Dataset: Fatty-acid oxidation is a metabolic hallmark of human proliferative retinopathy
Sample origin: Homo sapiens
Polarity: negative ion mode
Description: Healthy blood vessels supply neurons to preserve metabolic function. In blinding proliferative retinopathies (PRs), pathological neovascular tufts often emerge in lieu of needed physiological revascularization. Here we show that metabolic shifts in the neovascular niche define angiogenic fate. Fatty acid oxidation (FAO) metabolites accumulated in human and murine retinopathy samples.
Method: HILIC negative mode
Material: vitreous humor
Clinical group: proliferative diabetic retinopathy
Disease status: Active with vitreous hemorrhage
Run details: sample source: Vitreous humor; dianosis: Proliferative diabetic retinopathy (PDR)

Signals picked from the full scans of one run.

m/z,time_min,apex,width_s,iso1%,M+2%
120.022,13.49,3.1e5,9,-,-
76.970,13.50,1.3e6,2,-,-
142.017,13.50,1.8e5,25,-,-
172.950,13.50,3.3e5,6,-,-
212.065,13.50,1.4e5,28,-,-
76.970,13.53,1.5e6,3,-,-
76.970,13.54,1.1e6,1,-,-
89.024,13.57,9.5e5,2,-,-
141.017,13.57,1.6e6,3,-,-
76.970,13.57,1.3e6,3,-,-
172.951,13.58,3.4e5,7,-,-
213.707,13.61,1.7e5,2,-,-
172.952,13.61,3.2e5,1,-,-
76.970,13.64,1.4e6,3,-,-
120.022,13.64,2.6e5,2,-,-
120.022,13.68,2.8e5,12,-,-
141.017,13.71,1.6e6,2,-,-
76.970,13.74,1.6e6,4,-,-
89.024,13.74,1.1e6,1,4,-
313.931,13.74,6.2e5,144,-,-
172.950,13.74,4.0e5,11,-,-
116.929,13.74,3.7e5,14,-,-
89.024,13.75,1.1e6,2,4,-
172.950,13.78,4.2e5,6,-,-
173.961,13.78,1.5e5,42,-,-
365.556,13.79,2.9e5,20,-,-
237.030,13.80,1.7e5,14,-,-
141.017,13.81,1.5e6,7,-,-
89.024,13.81,1.2e6,4,-,-
115.004,13.81,1.5e5,39,-,-
89.024,13.83,1.2e6,3,-,-
116.929,13.84,4.5e5,6,-,-
172.951,13.84,3.8e5,8,-,-
76.970,13.86,1.7e6,1,-,-
120.022,13.87,2.4e5,9,-,-
243.034,13.89,5.5e5,20,39,-
187.046,13.89,1.4e5,4,-,-
172.964,13.89,4.5e5,11,-,-
228.705,13.90,1.4e5,11,-,-
116.929,13.90,3.7e5,14,-,-
